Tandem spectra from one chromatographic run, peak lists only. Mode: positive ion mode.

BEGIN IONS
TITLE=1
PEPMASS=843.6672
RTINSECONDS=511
184.0708 999
784.5865 396
785.5844 396
786.5084 346
841.5855 333
102.0362 321
244.9829 321
741.0548 277
787.5455 277
505.3838 264
667.6232 264
778.5576 264
783.5908 264
841.7012 264
401.2306 258
487.1956 258
660.4733 258
355.3261 251
657.4730 251
755.6036 251
147.0094 245
147.1156 245
489.2128 245
692.7911 245
840.6080 245
198.1395 239
712.6681 239
255.1707 232
END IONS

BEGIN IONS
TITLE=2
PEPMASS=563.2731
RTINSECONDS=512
476.2549 999
504.2530 773
503.2432 722
505.2589 722
477.2556 471
184.0706 358
220.9393 346
561.7407 327
560.5723 320
177.1656 308
337.1998 308
490.3133 308
183.1131 302
495.3159 302
149.1369 295
276.1939 295
93.0843 289
443.1898 283
533.2361 283
345.1682 277
550.5726 277
123.0432 270
175.1067 270
515.3770 270
336.3311 264
396.8404 264
133.0981 258
161.1296 251
END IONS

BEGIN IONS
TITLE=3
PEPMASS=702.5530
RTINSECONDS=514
184.0728 999
339.2873 365
325.2736 208
226.9465 119
659.2797 114
326.2797 112
378.2748 106
294.2700 90
339.3393 77
677.2816 76
382.2335 75
698.6186 75
543.7931 73
364.2706 71
183.9535 69
678.3095 69
97.0634 64
124.9991 64
570.3475 64
184.1154 63
517.4509 63
309.1415 62
327.2754 62
353.2778 62
660.2889 62
399.2405 61
493.2899 58
186.0767 57
END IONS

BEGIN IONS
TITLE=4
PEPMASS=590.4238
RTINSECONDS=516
449.3972 999
285.2991 613
587.4696 507
430.8161 447
587.5486 447
121.1049 431
198.0498 416
245.1485 416
565.1065 401
588.4646 401
119.0847 386
255.9177 379
136.0815 356
546.4126 348
304.2653 340
307.1970 340
136.1232 325
237.1094 325
257.2750 325
354.0449 325
104.1058 318
418.4022 318
530.3528 318
173.0257 303
284.2992 303
502.2406 303
277.1763 295
278.2867 295
END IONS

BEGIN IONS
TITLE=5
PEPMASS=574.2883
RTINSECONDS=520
300.2883 999
283.2608 170
272.2707 111
284.2573 100
449.4035 80
301.2934 74
63.9235 72
182.0633 72
441.8042 69
461.3511 69
298.0899 66
171.1365 64
100.0786 61
394.2369 61
571.3453 61
443.7755 60
184.0829 58
301.2127 57
270.2805 54
465.2577 54
292.1787 53
302.2422 53
226.9482 52
323.8640 52
149.0759 50
502.2846 50
571.4330 50
572.4920 50
END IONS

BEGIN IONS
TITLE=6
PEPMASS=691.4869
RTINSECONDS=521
184.0724 999
536.4404 461
634.4202 202
635.4305 179
537.4409 145
311.2523 120
549.6068 82
185.0804 78
320.1775 78
379.3463 70
482.3565 70
422.2926 69
297.2359 66
419.2734 66
689.4289 66
313.2790 63
331.1243 63
344.2265 63
215.1419 62
682.0122 62
186.0717 61
516.4565 61
48.0010 59
309.1594 59
446.2096 59
233.2297 58
293.2953 58
533.8491 58
END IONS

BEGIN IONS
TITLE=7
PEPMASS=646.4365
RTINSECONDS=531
646.4278 999
644.5815 504
644.4100 477
534.3066 182
285.2359 164
344.3154 158
321.1515 149
586.4077 141
644.6360 131
584.3745 108
205.0937 104
341.2322 104
359.2448 102
201.0338 100
256.2587 100
283.2528 99
284.2680 99
182.1482 95
280.1505 95
345.3237 95
491.2345 93
470.3932 89
568.5688 89
157.0532 87
223.0997 87
251.1487 87
322.2561 87
404.1806 87
END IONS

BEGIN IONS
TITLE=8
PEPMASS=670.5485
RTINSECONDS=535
516.4743 999
370.2753 877
311.2534 762
514.4559 710
339.2923 684
260.2299 500
274.7910 482
653.5312 482
641.8524 473
272.1236 464
465.0548 456
121.1204 438
327.2920 438
550.3301 429
652.5172 429
165.1527 421
302.2117 421
266.2749 412
128.1114 403
136.1117 403
149.1306 403
257.1508 403
364.2534 403
371.2802 403
147.1132 394
163.1380 377
368.2566 377
384.3822 377
END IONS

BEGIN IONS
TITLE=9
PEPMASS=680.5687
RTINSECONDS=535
680.5605 999
678.5543 123
678.4323 104
528.4753 100
413.2645 98
677.4205 88
158.9657 81
677.5737 79
463.2636 76
437.3182 75
290.2074 70
300.2582 70
301.2616 70
184.0698 69
357.2898 69
288.9212 66
299.2695 66
203.1827 64
529.4897 63
157.1254 62
185.1291 60
420.9574 60
591.5029 60
291.1564 59
157.0980 57
326.2745 57
602.5395 57
295.1685 56
END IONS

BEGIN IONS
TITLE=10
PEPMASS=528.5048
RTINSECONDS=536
283.2623 999
284.2640 298
311.2941 218
526.5189 119
297.2776 115
528.5118 97
270.2776 83
312.2962 71
298.2797 67
413.2659 64
END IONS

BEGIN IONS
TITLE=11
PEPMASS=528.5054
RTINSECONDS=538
283.2620 999
256.2623 330
526.5175 200
284.2652 189
311.2921 164
270.2782 139
297.2782 109
528.5067 83
312.2973 74
271.2798 67
274.2666 51
298.2782 47
187.9379 45
288.2886 44
243.2487 42
526.5734 40
END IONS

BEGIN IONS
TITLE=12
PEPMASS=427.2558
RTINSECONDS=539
178.9980 999
197.0116 491
213.0097 445
229.0013 350
194.9904 328
265.0738 325
210.9890 314
180.9814 311
164.9853 293
281.0703 286
230.0015 265
198.9938 254
158.9692 233
180.0019 226
427.2587 226
214.9827 219
166.9839 215
183.1107 205
151.0744 201
189.1234 191
264.0640 191
282.0708 191
173.0732 180
247.0694 173
182.9923 169
112.9919 166
196.9683 166
226.9447 162
END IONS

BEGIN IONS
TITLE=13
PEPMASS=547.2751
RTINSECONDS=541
547.2735 999
517.2560 196
413.2659 192
488.2241 130
358.2118 113
510.3418 113
516.2901 113
411.3660 111
388.3169 109
197.1722 107
293.1391 107
221.1850 104
299.3008 104
521.2890 102
235.1781 100
518.2585 100
476.2523 98
487.2171 98
366.2368 96
408.2013 96
476.2176 96
119.0846 94
230.9243 94
414.2716 94
533.5052 94
218.1811 92
441.3206 92
506.4492 92
END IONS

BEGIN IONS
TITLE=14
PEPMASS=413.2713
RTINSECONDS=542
189.0136 999
301.1394 726
413.2660 612
190.0213 248
171.0039 212
157.1029 188
275.1239 185
325.3839 179
109.0998 170
219.0778 170
213.1511 157
184.0709 154
302.1460 154
125.0000 151
199.1402 145
313.2005 145
319.1463 139
324.3631 139
363.3075 136
274.2108 133
347.1850 133
200.9124 130
239.1751 130
150.1758 127
207.0280 127
183.0054 124
198.1395 124
245.1455 124
END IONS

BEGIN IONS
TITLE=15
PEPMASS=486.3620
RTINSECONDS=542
374.2280 999
262.1032 525
375.2279 397
258.2746 295
484.7709 253
367.2533 233
319.2209 222
167.0710 198
286.3170 183
391.0884 175
344.2081 171
433.4915 167
137.0438 163
217.0189 155
200.1998 152
483.5220 152
158.9657 148
231.2626 148
353.2147 140
459.2950 140
436.3494 136
312.2973 132
351.1841 132
484.5257 132
377.1724 128
483.3566 128
263.0980 124
235.0955 117
END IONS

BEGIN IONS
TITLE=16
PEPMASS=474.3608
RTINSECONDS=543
362.2304 999
365.1928 706
311.1806 515
387.2745 460
64.9005 412
172.1165 404
223.2156 373
360.2208 373
273.9902 349
125.0546 341
171.0705 341
153.0534 333
297.1707 325
363.2287 325
413.2652 325
471.3768 325
263.1690 317
311.1385 317
376.3153 317
455.3054 301
427.2075 293
317.1985 277
135.0487 270
293.1727 270
414.3358 254
320.3199 246
369.2533 246
409.3147 246
END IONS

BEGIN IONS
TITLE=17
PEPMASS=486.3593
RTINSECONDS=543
486.3583 999
374.2263 645
484.4721 155
315.2286 141
401.1630 126
228.2392 124
375.2301 124
301.2132 122
445.2775 117
374.2887 106
405.2122 104
230.2354 102
277.1798 99
226.1912 97
262.1085 95
269.1231 93
376.2306 93
189.9199 91
200.1998 91
287.3092 88
419.3184 86
111.0823 82
370.2171 80
255.1548 77
445.3740 71
385.2966 69
420.3168 62
391.3009 60
END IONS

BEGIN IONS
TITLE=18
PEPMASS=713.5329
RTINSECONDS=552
558.4869 999
184.0704 444
559.4904 400
654.4443 262
655.4478 250
339.2847 238
556.4845 174
163.1454 170
556.4775 168
710.5767 165
507.4629 137
476.3079 135
262.2608 133
554.4901 127
555.5071 125
647.5523 125
540.4720 123
571.5074 123
575.5548 119
653.4374 119
560.4919 117
165.1611 107
653.4760 107
203.1315 105
263.2527 105
223.0521 103
285.2611 103
711.4927 103
END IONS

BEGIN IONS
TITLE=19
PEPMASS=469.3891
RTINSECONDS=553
469.3828 999
119.0865 108
467.3000 103
190.9957 93
322.1805 93
467.3344 91
128.1382 80
336.2103 59
END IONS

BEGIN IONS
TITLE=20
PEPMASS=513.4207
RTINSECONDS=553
283.2613 999
256.2632 662
478.4949 355
479.4908 276
284.2604 232
158.9680 223
184.0641 215
135.0092 210
256.2995 197
282.3124 193
488.4954 188
363.0190 184
511.3880 175
240.9005 171
257.2676 171
511.5679 171
510.5350 158
285.2643 149
120.1350 145
234.1721 145
511.8649 145
274.2698 140
284.2976 140
445.9949 136
141.0658 131
441.3154 131
422.5129 127
505.3474 127
END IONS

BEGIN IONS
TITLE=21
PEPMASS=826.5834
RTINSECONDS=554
184.0724 999
826.5732 256
770.5673 252
244.9886 238
185.0756 199
824.6406 195
824.5856 185
771.5595 181
760.5215 149
224.1405 134
769.5197 132
756.5423 128
771.4874 122
72.8804 114
80.0046 114
182.0513 114
105.0719 98
800.6492 98
633.5139 96
773.4814 96
183.8591 94
327.2267 94
767.5106 94
757.4683 92
125.0011 90
772.6110 90
176.1846 87
293.2746 87
END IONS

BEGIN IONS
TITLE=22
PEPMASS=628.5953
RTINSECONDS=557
628.5878 999
625.6297 345
300.2853 262
626.6271 258
312.2896 256
562.5109 182
625.7211 178
218.9100 117
311.2829 117
144.0988 115
625.6907 111
625.7042 106
619.7927 102
196.0676 100
362.3263 100
625.2814 100
131.8938 97
228.9485 97
340.3848 97
507.5041 97
534.4053 97
226.9456 95
307.1902 95
328.3289 95
342.3464 95
343.2419 95
256.2592 93
104.1059 91
END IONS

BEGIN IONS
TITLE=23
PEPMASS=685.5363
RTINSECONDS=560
530.4911 999
542.4964 688
531.4918 584
512.4775 394
184.0713 336
334.3166 315
370.2779 236
531.4202 232
513.4865 228
131.0863 216
153.1319 216
205.1205 216
532.4891 216
123.1181 207
151.1106 207
201.1152 207
312.3240 207
205.1889 199
226.9481 199
378.2698 199
682.5698 199
256.0003 195
419.3423 195
547.5007 195
194.0866 191
309.1381 191
310.3142 191
643.5455 191
END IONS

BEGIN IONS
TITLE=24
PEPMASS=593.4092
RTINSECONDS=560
591.3862 999
591.5389 279
533.3760 248
591.5990 241
479.2643 234
211.0541 217
164.9260 192
480.3358 192
347.1329 175
317.9072 168
258.8725 164
104.1058 161
195.0637 161
590.4218 161
261.0821 154
481.2767 154
485.9186 154
267.1297 147
458.8642 147
231.0840 140
553.3431 136
158.9605 133
213.0756 133
346.8735 133
305.1645 129
416.8413 129
285.1301 126
365.1900 126
END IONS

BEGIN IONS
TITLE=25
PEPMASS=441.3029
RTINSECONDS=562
441.2991 999
189.1724 386
281.1744 371
376.2422 363
248.8905 333
371.1554 310
315.1469 288
316.1591 288
350.7334 280
240.9163 272
179.1434 257
137.0578 250
213.1018 250
343.2900 242
318.8587 159
436.0255 136
189.0411 98
END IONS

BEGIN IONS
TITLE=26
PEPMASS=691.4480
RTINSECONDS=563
184.0719 999
691.4392 872
251.0921 215
269.1010 168
233.0802 138
689.4740 133
631.4120 127
688.4683 113
653.4333 112
241.2715 100
184.1049 95
579.3212 94
632.4529 82
168.0786 80
193.1211 79
321.1964 79
461.2623 79
639.8987 79
519.2812 76
218.9189 73
636.8835 71
144.0272 70
533.4796 70
550.4655 70
632.4040 70
325.1606 68
365.1601 68
158.9707 67
END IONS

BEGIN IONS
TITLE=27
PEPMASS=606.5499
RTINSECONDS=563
494.2844 999
123.0410 797
493.2759 770
527.3300 729
276.1477 716
571.3417 675
349.2302 648
362.0577 648
252.8820 635
300.2886 608
145.0627 594
238.2564 594
307.1555 594
328.3327 594
438.3753 594
339.2263 581
598.9564 581
275.1835 567
545.3675 567
200.9520 554
540.4597 554
226.0746 540
150.0638 527
226.9457 527
449.0503 527
462.3095 527
544.4343 527
256.9595 513
END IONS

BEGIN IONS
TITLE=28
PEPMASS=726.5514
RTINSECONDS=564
184.0732 999
164.0102 939
361.2744 916
585.5203 820
586.5268 549
669.4861 466
146.9782 386
724.5202 338
279.2656 334
441.2305 314
474.2531 302
682.4885 283
185.0758 279
670.4800 275
681.4844 271
362.2659 255
587.5255 247
659.7888 247
118.9956 243
120.9934 243
724.6974 239
226.9497 231
521.5317 231
585.9098 231
428.4007 223
668.5025 223
99.1188 219
532.3477 215
END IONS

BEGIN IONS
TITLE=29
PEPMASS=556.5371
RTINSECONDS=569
311.2938 999
283.2614 380
312.2962 134
556.5302 103
284.2677 102
270.2773 63
END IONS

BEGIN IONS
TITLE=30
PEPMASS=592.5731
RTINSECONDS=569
336.3263 999
283.2607 385
531.3636 299
284.1034 225
329.2448 209
288.2486 201
345.1754 197
590.3916 188
590.5556 188
312.3252 184
479.2555 180
308.9041 176
189.0820 172
235.1320 172
590.8011 172
311.2951 168
320.8540 168
590.4115 168
337.3351 164
418.3900 164
258.1339 160
265.1764 160
323.1703 160
157.1203 156
175.1487 152
381.2506 152
589.3856 152
279.9149 147
END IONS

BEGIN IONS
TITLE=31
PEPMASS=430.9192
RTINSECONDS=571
158.9613 999
429.2007 368
244.0692 361
90.9730 329
109.1018 329
299.3542 329
210.0928 322
226.9479 315
184.8898 309
229.1953 270
410.2729 270
245.1455 263
155.0480 250
429.1624 243
205.1549 230
305.1751 230
386.2732 223
322.8702 217
429.3438 158
173.1357 151
411.3090 151
END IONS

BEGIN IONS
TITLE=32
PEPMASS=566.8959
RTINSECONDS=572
226.9506 999
158.9639 240
284.3012 182
96.9871 158
164.1428 144
281.2342 144
177.1099 138
263.1592 135
241.0705 132
312.3218 129
326.3568 129
119.0888 123
159.1688 123
228.9514 123
554.0828 117
564.5692 114
138.1309 111
382.3155 108
122.9461 105
221.1344 105
311.3068 105
518.5286 105
529.0528 105
410.8249 103
564.6054 103
319.2990 100
257.2622 97
364.9241 94
END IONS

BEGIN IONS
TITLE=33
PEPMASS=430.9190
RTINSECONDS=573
158.9638 999
226.9523 382
90.9797 313
422.4561 225
165.0334 220
429.1788 211
259.1031 201
157.1527 196
180.0736 191
147.1179 176
429.2654 176
300.8887 166
295.0487 157
311.2963 142
331.2582 127
429.3354 103
312.2902 73
159.9653 59
END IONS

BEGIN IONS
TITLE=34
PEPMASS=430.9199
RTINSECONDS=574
158.9627 999
311.2971 570
226.9496 484
197.1271 349
94.0789 288
166.0928 288
329.1942 288
285.2241 264
390.3136 257
205.8904 251
383.2882 227
90.9758 221
319.1958 221
417.3043 215
368.3134 208
429.3182 208
276.1639 196
429.2115 178
307.1167 159
159.0608 104
END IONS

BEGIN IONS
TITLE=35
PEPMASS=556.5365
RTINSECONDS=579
311.2930 999
283.2622 389
554.5488 299
312.2967 192
270.2747 191
284.2963 153
556.5365 126
298.3097 61
297.2763 56
325.3117 56
274.2758 53
284.2657 51
298.2836 51
285.2995 48
285.2650 45
256.2629 44
538.0399 43
END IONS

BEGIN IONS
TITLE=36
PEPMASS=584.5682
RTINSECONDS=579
256.2627 999
311.2924 772
298.2743 645
582.5472 645
257.2627 602
346.3327 538
520.3609 517
519.3702 481
534.1578 404
328.3149 397
283.2650 382
158.9671 347
300.3004 347
354.3712 347
284.2954 340
389.1443 340
284.3235 333
582.7515 333
226.9444 326
502.7720 326
107.0838 319
447.3705 312
581.5661 312
318.3016 304
255.2123 290
446.2564 290
522.5376 290
524.5389 290
END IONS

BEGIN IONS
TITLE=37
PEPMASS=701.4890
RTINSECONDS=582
543.4926 999
542.4904 643
226.9495 591
701.4876 537
362.9247 470
339.2874 408
340.2883 240
524.4804 203
184.0715 200
311.2620 200
544.5008 198
430.9372 193
259.2233 181
525.4929 176
327.2900 173
699.5818 161
164.0091 156
321.2820 143
258.2173 141
279.2734 141
307.8077 136
378.2821 136
563.5408 134
698.5649 131
364.2572 129
376.2115 129
697.5093 129
275.1406 126
END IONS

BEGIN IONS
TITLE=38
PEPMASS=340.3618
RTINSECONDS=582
121.0985 999
100.0768 674
111.0824 650
173.1777 624
97.1008 575
256.2586 524
338.2527 500
110.0947 487
130.1183 487
198.2264 475
247.2428 475
158.1468 462
209.1887 449
168.1784 425
296.3350 400
179.0024 362
228.2299 362
241.0831 350
229.1624 300
284.3015 300
END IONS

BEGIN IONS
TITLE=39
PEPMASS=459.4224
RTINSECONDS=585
459.4220 999
347.1777 385
356.1891 352
457.3476 344
260.2700 336
443.2234 336
443.3532 319
261.1306 303
318.1381 303
213.0612 295
254.1075 295
259.1001 295
353.1775 279
456.3799 270
299.9064 246
244.8623 197
107.0693 172
310.2166 139
273.1810 131
157.0930 123
END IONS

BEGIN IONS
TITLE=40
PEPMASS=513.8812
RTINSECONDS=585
399.2333 999
447.3575 999
256.2600 956
375.2513 914
242.9302 893
167.0351 871
226.9477 871
283.2762 871
243.9388 850
195.1191 808
382.2847 765
511.5635 744
510.5335 659
191.1966 638
332.1894 616
499.4012 595
163.0719 574
417.3698 553
420.8921 510
131.0341 489
444.3421 468
471.0704 468
284.2612 446
END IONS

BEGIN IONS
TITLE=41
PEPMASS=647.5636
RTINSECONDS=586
647.5594 999
644.5212 402
645.4711 378
179.1036 206
216.9195 175
397.2331 172
502.4018 168
107.0529 155
226.9483 151
308.2022 148
624.4765 148
308.9325 144
341.3582 144
506.4982 141
645.2938 141
420.8637 137
175.1332 134
380.1917 134
475.2717 130
347.2891 127
644.5959 127
154.1579 124
201.1636 124
519.5036 124
231.2084 120
242.9242 120
509.4508 120
567.4501 120
END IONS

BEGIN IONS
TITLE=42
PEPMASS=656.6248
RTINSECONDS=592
590.5380 999
518.4951 736
312.3250 727
519.5001 686
500.4756 666
591.5479 605
270.2037 575
491.4449 525
283.2628 494
349.2109 484
510.3224 484
653.4371 484
520.5159 474
653.7270 474
262.2477 464
301.1436 464
343.3205 454
372.4198 454
264.2668 444
501.4817 444
119.0843 434
249.0846 434
654.4238 434
120.0216 424
330.8959 424
374.3573 424
589.4429 424
280.2641 414
END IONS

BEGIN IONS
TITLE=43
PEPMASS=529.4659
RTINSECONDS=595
527.4331 999
527.8600 870
459.3506 854
496.8267 854
158.9597 822
297.2498 790
527.3940 790
214.1222 758
283.2494 725
527.3575 693
146.9830 677
153.0535 677
207.1340 677
482.3787 677
298.9050 661
491.7900 596
247.1146 580
526.3942 580
226.9547 564
373.2352 564
513.3741 564
434.3328 548
447.2693 548
515.2508 548
391.1044 532
144.9812 500
473.4738 500
305.1822 467
END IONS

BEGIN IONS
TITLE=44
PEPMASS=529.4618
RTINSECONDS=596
529.4580 999
527.4294 299
82.8728 275
527.8687 261
123.1169 236
361.3085 232
181.0866 217
472.2710 212
158.9606 208
345.1940 203
259.2856 193
514.4561 193
261.1497 188
483.3993 188
513.3875 188
215.1156 183
380.2339 183
482.3790 183
283.2592 179
342.2587 179
405.1083 179
140.1415 174
266.2820 174
515.2368 169
226.9515 164
293.1352 164
405.2925 164
412.1887 164
END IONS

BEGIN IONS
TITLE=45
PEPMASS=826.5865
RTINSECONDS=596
184.0716 999
767.4942 911
770.5674 647
824.5883 515
420.8845 421
348.2716 408
533.2885 364
763.5433 352
761.5635 346
623.4871 327
623.5288 327
769.4696 314
286.8995 308
311.2651 308
805.6102 302
824.7472 302
362.9201 295
756.9490 295
502.8828 289
527.3342 289
543.3763 289
746.5115 289
211.7798 283
530.3804 283
121.0962 276
404.2961 276
611.4821 276
761.5251 276
END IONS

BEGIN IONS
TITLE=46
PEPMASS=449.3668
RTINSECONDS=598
447.2888 999
237.1433 505
364.3927 473
259.0297 462
291.1976 451
109.0603 440
277.1421 440
449.3677 440
153.0485 430
447.3407 430
261.0310 408
447.1893 408
221.1080 398
180.0631 376
335.2123 376
392.1750 376
254.7579 354
303.2291 354
258.0031 344
395.2651 290
380.9326 236
370.7111 97
END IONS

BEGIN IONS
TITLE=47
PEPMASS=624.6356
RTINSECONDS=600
624.6287 999
311.2924 212
340.3581 197
226.9531 176
339.3232 106
216.9212 96
314.3041 95
312.3282 92
95.0889 74
187.0283 73
219.1014 73
459.4144 71
485.4412 68
151.0741 66
181.0840 66
621.4977 66
621.5372 66
338.3257 64
584.3940 64
277.1037 63
284.1538 63
457.4129 63
245.1860 60
622.3853 60
341.3575 59
346.1371 57
425.1956 57
162.8662 56
END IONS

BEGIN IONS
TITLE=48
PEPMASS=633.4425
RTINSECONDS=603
226.9507 999
158.9626 366
522.3089 161
523.3292 127
570.4769 127
631.4919 125
328.3212 123
335.2161 100
631.4100 93
160.9202 91
247.9220 89
276.1478 89
631.5318 89
603.5703 86
171.9314 82
119.0846 80
277.0972 80
356.3510 80
517.4609 80
531.3588 80
122.1426 79
135.1274 79
294.9431 79
551.5721 79
227.9601 77
362.9258 77
266.1784 75
524.3358 75
END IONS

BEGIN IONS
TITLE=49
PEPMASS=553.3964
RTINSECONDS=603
311.2912 999
535.5513 663
158.9601 619
550.6390 610
262.2472 513
553.3910 504
551.6351 486
163.0745 477
199.1544 477
135.0534 469
252.8821 451
313.1777 442
239.0861 407
333.2743 398
312.3081 380
285.1909 371
300.2924 362
315.1846 362
437.2393 354
283.2622 345
298.2967 345
314.1858 345
299.1183 336
310.3043 336
265.0925 327
271.1631 327
296.3076 327
234.1634 318
END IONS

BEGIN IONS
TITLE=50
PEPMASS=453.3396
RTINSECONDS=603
187.0346 999
219.0988 155
434.2499 140
181.0868 136
200.2027 136
226.9487 136
276.1776 136
451.2361 124
178.9865 121
368.9632 118
422.3379 115
237.1112 112
133.9577 109
275.7480 109
388.2893 109
211.1003 105
278.1876 105
385.3084 105
347.1630 102
205.0497 99
179.1009 96
451.1983 93
209.0737 87
383.1487 87
193.0770 84
300.1235 84
382.1565 84
341.3655 78
END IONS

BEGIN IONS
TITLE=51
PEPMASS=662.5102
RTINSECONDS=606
520.5159 999
659.4870 385
215.1474 379
660.5131 379
659.5996 372
265.2782 366
660.5760 366
226.9553 359
151.1448 340
437.3964 327
598.3129 320
458.5146 314
221.0898 307
502.5033 294
207.0993 288
168.1161 281
537.2545 281
309.1835 274
474.4341 274
504.5517 274
628.4875 274
112.9345 268
280.2508 268
330.8814 268
343.0609 268
604.4243 268
208.1080 261
316.2565 261
END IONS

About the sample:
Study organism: Bryozoan and Tunicates
MS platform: maXis
Study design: Extracts of bryozoan and tunicate invertebrates from a reef were profiled by UPLC-MS/MS for molecular networking.
Preparation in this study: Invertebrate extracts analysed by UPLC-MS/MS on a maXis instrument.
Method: UPLC-MS/MS, maXis
Material: invertebrate extract (bryozoan or tunicate)
Project: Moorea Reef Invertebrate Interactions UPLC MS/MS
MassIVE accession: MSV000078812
